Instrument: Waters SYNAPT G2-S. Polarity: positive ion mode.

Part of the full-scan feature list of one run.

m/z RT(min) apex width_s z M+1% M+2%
427.228 13.63 2.1e2 2 - - -
559.295 13.63 2.1e2 2 - - -
245.061 13.63 3.0e2 1 - - -
360.189 13.64 2.2e2 2 - - -
268.174 13.64 2.5e2 3 - - -
444.250 13.64 2.3e2 3 - - -
464.240 13.64 2.8e2 6 - - -
310.202 13.65 2.6e2 4 - - -
301.672 13.65 2.5e2 5 - - -
389.175 13.69 2.5e2 4 - - -
740.438 13.70 2.6e2 1 1 69 -
268.174 13.70 4.1e2 2 - - -
324.200 13.70 2.4e2 4 2 33 -
740.451 13.71 3.8e2 5 - - -
332.211 13.71 2.2e2 2 - - -
634.297 13.71 4.3e2 1 - - -
170.126 13.72 3.8e2 1 - - -
331.713 13.72 2.4e2 2 - - -
599.339 13.72 2.4e2 1 - - -
576.325 13.72 3.7e2 2 - - -
238.641 13.73 3.3e2 1 - - -
515.288 13.73 2.6e2 2 - - -
205.160 13.74 3.9e2 1 - - -
303.064 13.74 2.4e2 1 - - -
309.204 13.74 2.8e2 2 - - -
326.209 13.74 2.1e2 2 - - -
489.261 13.74 3.3e2 2 - - -
98.974 13.75 3.4e2 2 - - -
493.266 13.75 3.5e2 2 - - -
245.064 13.75 2.1e2 2 - - -
175.624 13.76 2.6e2 2 - - -
205.158 13.76 4.3e2 1 - - -
571.312 13.76 4.0e2 4 - - -
514.277 13.76 2.5e2 1 - - -
513.296 13.76 3.0e2 1 - - -
445.229 13.77 2.4e2 4 - - -
342.716 13.77 2.3e2 5 - - -
445.249 13.77 2.2e2 2 - - -
464.242 13.77 3.8e2 1 1 22 -
512.269 13.78 2.5e2 2 - - -
461.226 13.78 3.5e2 1 - - -
365.143 13.78 2.3e2 9 - - -
449.245 13.78 4.0e2 4 - - -
572.302 13.78 2.5e2 1 - - -
635.301 13.79 2.8e2 3 - - -
599.336 13.79 2.1e2 1 - - -
427.229 13.79 2.6e2 3 - - -
679.318 13.82 3.5e2 4 - - -
701.344 13.82 3.0e2 3 - - -
326.211 13.82 2.3e2 3 - - -
337.210 13.82 2.3e2 4 - - -
499.284 13.82 3.4e2 2 - - -
170.126 13.83 3.7e2 5 - - -
571.316 13.83 2.9e2 3 - - -
362.198 13.83 2.0e2 3 - - -
448.262 13.83 3.2e2 3 - - -
360.190 13.83 2.6e2 4 - - -
553.254 13.83 2.5e2 5 - - -
531.312 13.83 2.1e2 2 - - -
310.204 13.84 3.5e2 4 - - -
449.256 13.84 3.0e2 2 - - -
514.296 13.84 4.3e2 2 - - -
388.190 13.85 2.6e2 6 - - -
171.110 13.85 2.6e2 2 - - -
301.674 13.85 2.4e2 2 - - -
726.087 13.85 2.1e2 2 1 51 -
679.316 13.85 4.4e2 6 - - -
433.228 13.85 3.6e2 5 - - -
245.062 13.85 3.0e2 1 - - -
279.166 13.85 2.6e2 2 - - -
477.250 13.85 4.2e2 5 - - -
238.638 13.85 3.1e2 1 - - -
784.472 13.85 3.1e2 4 - - -
691.141 13.85 3.1e2 4 - - -
580.341 13.85 2.2e2 3 - - -
280.666 13.85 2.2e2 1 - - -
245.140 13.86 4.1e2 1 - - -
652.317 13.86 3.9e2 3 1 40 -
59.060 13.86 3.2e2 5 - - -
111.090 13.86 3.6e2 6 - - -
636.308 13.86 3.3e2 4 - - -
445.230 13.86 3.0e2 6 - - -
577.327 13.86 2.7e2 4 - - -
98.974 13.86 2.6e2 5 - - -
360.187 13.86 2.2e2 2 - - -
310.208 13.86 3.8e2 2 - - -
325.150 13.86 2.9e2 2 - - -
449.249 13.87 4.2e2 3 - - -
324.204 13.87 3.8e2 3 - - -
301.670 13.87 3.0e2 3 - - -
348.069 13.87 2.4e2 5 - - -
490.256 13.87 2.3e2 6 - - -
342.714 13.87 4.3e2 5 2 34 -
784.481 13.87 3.5e2 3 - - -
652.324 13.87 2.9e2 4 - - -
553.253 13.87 2.9e2 3 - - -
434.234 13.87 2.6e2 3 - - -
712.124 13.87 2.3e2 3 - - -
449.263 13.87 2.2e2 4 - - -
365.221 13.87 2.9e2 3 - - -
266.135 13.87 2.2e2 4 - - -
554.252 13.87 2.1e2 4 - - -
221.026 13.90 3.4e2 5 - - -
732.097 13.91 3.1e2 1 - - -
324.201 13.91 3.7e2 1 - - -
632.292 13.92 2.3e2 6 - - -
433.198 13.92 2.2e2 2 - - -
711.133 13.92 4.3e2 3 1 35 -
175.624 13.92 3.0e2 2 - - -
719.356 13.92 2.5e2 9 - - -
410.257 13.92 2.2e2 2 - - -
310.203 13.92 3.5e2 2 - - -
303.064 13.92 2.9e2 2 - - -
577.320 13.92 2.5e2 2 - - -
486.290 13.92 2.3e2 1 - - -
530.279 13.92 2.0e2 2 - - -
635.300 13.93 2.8e2 2 - - -
449.242 13.94 3.1e2 2 - - -
701.347 13.94 2.6e2 4 - - -
402.727 13.94 3.9e2 1 - - -
493.261 13.94 2.8e2 2 - - -
464.235 13.94 2.1e2 4 - - -
711.126 13.94 3.2e2 3 - - -
515.291 13.94 3.1e2 2 1 54 -
359.718 13.94 2.8e2 3 - - -
332.210 13.94 2.7e2 2 - - -
338.157 13.94 2.3e2 2 - - -
389.180 13.94 2.2e2 1 - - -
360.191 13.94 2.2e2 2 - - -
754.092 13.95 2.5e2 2 - - -
571.312 13.95 2.4e2 2 - - -
514.292 13.95 3.7e2 1 - - -
175.622 13.96 4.1e2 2 - - -
449.250 13.96 2.7e2 5 - - -
822.353 13.96 2.6e2 1 - - -
279.089 13.96 2.1e2 2 - - -
325.152 13.96 3.6e2 4 - - -
493.281 13.96 2.8e2 2 - - -
577.322 13.96 2.4e2 2 - - -
514.308 13.96 2.2e2 2 - - -
365.144 13.96 2.9e2 7 - - -
572.309 13.96 2.6e2 2 - - -
309.204 13.97 2.6e2 7 - - -
553.252 13.97 2.2e2 2 - - -
559.295 13.98 2.4e2 2 - - -
679.321 13.98 3.1e2 3 - - -
719.365 13.99 2.8e2 2 - - -
245.141 13.99 2.9e2 3 - - -
171.109 13.99 2.7e2 1 - - -
559.303 14.00 2.3e2 1 - - -
139.121 14.00 3.5e2 3 - - -
310.202 14.00 2.5e2 2 - - -
449.257 14.00 2.2e2 6 - - -
221.026 14.01 3.8e2 1 - - -
504.270 14.01 2.8e2 7 - - -
489.254 14.02 2.9e2 3 - - -
690.136 14.02 2.9e2 2 - - -
454.230 14.02 2.0e2 1 - - -
342.712 14.03 2.7e2 1 - - -
503.278 14.03 2.3e2 2 - - -
494.273 14.03 2.4e2 2 - - -
263.071 14.03 2.4e2 2 - - -
493.279 14.03 3.9e2 3 - - -
828.499 14.04 2.8e2 2 1 67 -
499.287 14.04 3.9e2 1 - - -
433.229 14.04 2.1e2 2 - - -
559.294 14.05 2.5e2 2 - - -
238.637 14.05 2.8e2 2 2 48 -
338.158 14.05 2.7e2 1 - - -
515.289 14.05 2.4e2 2 - - -
829.501 14.06 2.6e2 1 - - -
402.725 14.06 2.2e2 1 - - -
308.706 14.06 4.3e2 1 - - -
324.197 14.07 2.6e2 2 - - -
98.974 14.08 2.6e2 3 - - -
575.234 14.08 2.5e2 2 - - -
245.137 14.08 2.6e2 1 - - -
548.236 14.08 2.2e2 3 - - -
309.207 14.08 2.3e2 3 - - -
477.252 14.08 2.1e2 1 - - -
576.321 14.09 3.4e2 1 - - -
447.266 14.09 2.6e2 9 - - -
402.726 14.09 2.4e2 3 - - -
710.129 14.09 2.6e2 2 - - -
330.201 14.09 2.2e2 2 - - -
499.283 14.10 2.5e2 4 - - -
572.305 14.12 3.3e2 2 - - -
170.126 14.13 4.0e2 3 - - -
331.713 14.13 3.7e2 3 - - -
635.312 14.14 4.4e2 2 - - -
301.671 14.14 3.9e2 5 - - -
342.717 14.14 3.5e2 3 - - -
448.254 14.16 3.4e2 2 - - -
710.126 14.16 2.4e2 1 - - -
504.269 14.17 2.3e2 1 - - -
324.201 14.17 3.3e2 3 - - -
332.210 14.17 3.3e2 2 - - -
572.305 14.17 2.1e2 2 - - -
198.158 14.18 4.0e2 1 - - -
477.261 14.18 2.1e2 3 - - -
268.173 14.19 3.1e2 3 - - -
274.676 14.19 3.5e2 1 - - -
449.249 14.19 2.9e2 1 - - -
402.724 14.19 2.8e2 2 - - -
486.265 14.19 2.8e2 1 - - -
268.176 14.20 2.9e2 2 - - -
576.331 14.20 2.1e2 2 - - -
576.317 14.20 2.2e2 3 - - -
364.729 14.20 2.5e2 2 - - -
245.140 14.20 2.6e2 3 - - -
679.315 14.21 2.9e2 2 1 49 -
553.249 14.21 2.2e2 3 - - -
360.190 14.22 2.8e2 3 - - -
402.729 14.22 2.0e2 2 - - -
205.160 14.22 3.4e2 2 - - -
59.060 14.22 3.0e2 2 - - -
548.238 14.22 2.7e2 2 - - -
635.315 14.23 2.3e2 1 - - -
238.639 14.23 3.1e2 2 - - -
515.295 14.23 3.1e2 2 - - -
147.008 14.23 2.0e2 3 - - -
111.090 14.23 3.5e2 2 - - -
513.309 14.24 3.6e2 1 - - -
342.716 14.24 3.5e2 2 - - -
388.175 14.24 3.0e2 2 - - -
572.311 14.24 2.3e2 4 - - -
710.125 14.24 2.2e2 1 - - -
325.152 14.25 4.1e2 4 - - -
291.136 14.25 2.3e2 2 - - -
274.676 14.25 3.5e2 2 - - -
308.700 14.25 3.1e2 1 - - -
515.285 14.25 2.5e2 3 - - -
679.319 14.25 2.3e2 2 - - -
326.209 14.26 3.2e2 1 - - -
432.198 14.26 2.3e2 1 - - -
301.671 14.26 3.5e2 5 - - -
581.331 14.26 3.0e2 2 - - -
198.155 14.26 2.1e2 2 - - -
279.088 14.26 2.5e2 2 - - -
445.229 14.27 2.6e2 3 - - -
245.142 14.27 2.1e2 2 - - -
129.101 14.28 2.2e2 6 - - -
59.060 14.28 2.8e2 2 - - -
221.026 14.28 4.0e2 3 - - -
559.294 14.29 3.0e2 1 - - -
263.071 14.29 2.4e2 2 - - -
486.263 14.29 2.1e2 1 - - -
514.300 14.29 3.7e2 6 - - -
342.715 14.29 3.8e2 2 2 35 -
365.144 14.29 2.7e2 8 - - -
689.150 14.30 2.3e2 7 1 38 -
332.207 14.30 2.2e2 2 - - -
365.220 14.30 2.1e2 2 - - -
268.175 14.31 3.7e2 3 2 29 -
512.269 14.31 3.2e2 1 - - -
238.640 14.31 3.4e2 2 - - -
580.344 14.31 2.1e2 1 - - -
427.232 14.31 2.5e2 2 - - -
445.230 14.31 2.1e2 4 - - -
239.141 14.34 2.0e2 2 - - -
303.063 14.35 2.8e2 3 - - -
238.637 14.35 2.1e2 3 - - -
98.974 14.36 3.3e2 7 - - -
365.222 14.36 2.2e2 1 - - -
150.111 14.36 2.1e2 4 - - -
446.255 14.36 2.7e2 2 - - -
515.293 14.36 2.6e2 3 - - -
688.150 14.36 2.4e2 5 - - -
280.667 14.37 2.7e2 2 - - -
171.147 14.37 2.6e2 2 - - -
486.291 14.37 2.4e2 1 - - -
283.106 14.37 2.4e2 1 - - -
273.057 14.37 2.2e2 2 - - -
309.205 14.37 3.8e2 2 - - -
513.269 14.37 2.2e2 2 - - -
559.306 14.38 2.1e2 2 - - -
331.712 14.38 3.8e2 2 - - -
157.132 14.38 3.0e2 2 - - -
279.089 14.38 2.5e2 2 - - -
360.187 14.39 3.8e2 1 - - -
679.323 14.39 2.1e2 1 - - -
238.637 14.39 2.4e2 3 - - -
632.291 14.39 2.4e2 1 - - -
447.267 14.39 2.3e2 1 - - -
343.220 14.39 2.1e2 4 - - -
205.159 14.39 4.3e2 6 2 35 -
388.173 14.39 2.9e2 3 - - -
402.724 14.39 2.9e2 5 - - -
492.268 14.40 2.3e2 5 - - -
258.112 14.40 2.3e2 2 - - -
291.132 14.40 3.8e2 3 - - -
560.314 14.40 2.7e2 1 - - -
486.287 14.40 2.1e2 2 - - -
499.238 14.41 2.2e2 2 - - -
559.322 14.41 2.9e2 1 - - -
301.672 14.41 3.0e2 8 - - -
198.157 14.41 2.8e2 2 - - -
325.152 14.42 4.0e2 4 - - -
572.308 14.42 3.0e2 3 - - -
268.174 14.42 2.9e2 2 - - -
364.728 14.42 2.4e2 1 - - -
679.322 14.42 2.8e2 3 - - -
515.292 14.42 2.7e2 2 - - -
303.064 14.42 2.6e2 4 - - -
571.296 14.42 2.5e2 2 - - -
365.223 14.42 2.3e2 2 - - -
403.225 14.43 3.8e2 1 - - -
98.974 14.43 2.7e2 3 - - -
499.284 14.43 2.5e2 1 - - -
324.200 14.44 3.1e2 5 - - -
175.621 14.44 2.6e2 2 - - -
636.304 14.44 2.3e2 2 - - -
342.717 14.44 3.1e2 3 - - -
514.304 14.44 2.9e2 3 - - -
309.205 14.44 3.1e2 1 - - -
635.297 14.45 2.4e2 3 - - -
388.172 14.46 3.0e2 3 - - -
364.732 14.46 2.7e2 2 - - -
515.284 14.46 3.4e2 2 - - -
274.675 14.46 3.1e2 1 - - -
445.230 14.46 2.6e2 9 - - -
360.190 14.46 2.4e2 9 - - -
324.204 14.46 2.3e2 1 - - -
581.332 14.46 2.2e2 2 - - -
283.106 14.47 2.3e2 1 - - -
332.211 14.47 2.5e2 3 - - -
448.254 14.47 3.0e2 1 - - -
503.269 14.47 2.9e2 5 - - -
492.275 14.48 3.1e2 1 - - -
297.196 14.48 2.1e2 2 - - -
268.173 14.49 2.4e2 1 - - -
291.135 14.49 2.3e2 1 - - -
548.236 14.49 3.3e2 9 - - -
449.244 14.49 2.1e2 1 - - -
274.678 14.50 4.1e2 2 - - -
635.310 14.50 3.9e2 2 1 63 -
512.272 14.50 2.2e2 1 - - -
301.674 14.50 2.2e2 1 - - -
309.202 14.50 4.1e2 1 - - -
572.310 14.50 3.3e2 4 - - -
139.121 14.50 2.1e2 4 - - -
571.309 14.51 3.6e2 1 - - -
343.215 14.51 2.5e2 2 - - -
170.126 14.51 3.8e2 1 - - -
559.296 14.51 2.8e2 1 - - -
688.148 14.51 2.2e2 3 1 40 -
402.726 14.51 4.0e2 1 2 32 -
98.974 14.51 3.3e2 1 - - -
514.309 14.51 2.4e2 1 - - -
599.334 14.51 2.1e2 2 - - -
635.319 14.51 2.3e2 1 - - -
268.175 14.52 3.3e2 1 - - -
365.149 14.52 2.1e2 3 - - -
557.327 14.52 2.5e2 1 - - -
238.637 14.52 2.2e2 1 - - -
515.293 14.53 2.8e2 1 - - -
447.266 14.53 2.8e2 1 - - -
499.285 14.53 2.5e2 1 - - -
301.672 14.53 3.7e2 2 - - -
308.698 14.56 3.4e2 2 - - -
98.974 14.56 2.8e2 7 - - -
701.356 14.57 3.2e2 1 - - -
512.269 14.57 2.1e2 3 - - -
512.273 14.57 2.3e2 5 - - -
388.176 14.57 2.1e2 3 - - -
309.206 14.58 3.2e2 2 - - -
365.223 14.58 3.1e2 1 - - -
303.063 14.58 2.3e2 1 - - -
268.677 14.58 3.1e2 1 - - -
447.261 14.58 2.4e2 2 - - -
515.290 14.58 2.5e2 3 - - -
245.061 14.59 3.3e2 2 - - -
446.267 14.59 2.3e2 3 - - -
279.167 14.59 2.8e2 4 - - -
310.203 14.59 2.8e2 4 - - -
342.717 14.59 3.0e2 1 2 53 -
360.187 14.59 2.4e2 1 - - -
701.350 14.60 2.1e2 4 1 68 -
632.293 14.60 2.1e2 1 1 58 -
205.156 14.61 2.9e2 1 - - -
635.316 14.61 2.8e2 1 - - -
343.216 14.61 2.8e2 1 - - -
157.131 14.62 2.4e2 2 - - -
514.305 14.62 3.2e2 2 - - -
447.260 14.62 2.5e2 3 - - -
559.316 14.63 2.9e2 6 - - -
492.270 14.63 2.8e2 3 - - -
332.211 14.64 2.7e2 3 - - -
548.237 14.64 3.5e2 2 - - -
445.225 14.64 2.8e2 1 - - -
365.221 14.64 2.6e2 1 - - -
238.640 14.64 3.0e2 1 2 29 -
559.298 14.64 2.1e2 2 - - -
402.725 14.65 3.7e2 2 2 58 -
635.306 14.65 3.6e2 7 - - -
688.143 14.65 2.2e2 1 - - -
279.090 14.65 2.1e2 3 - - -
139.121 14.65 2.1e2 3 - - -
98.975 14.65 2.3e2 1 - - -
360.190 14.65 2.2e2 3 - - -
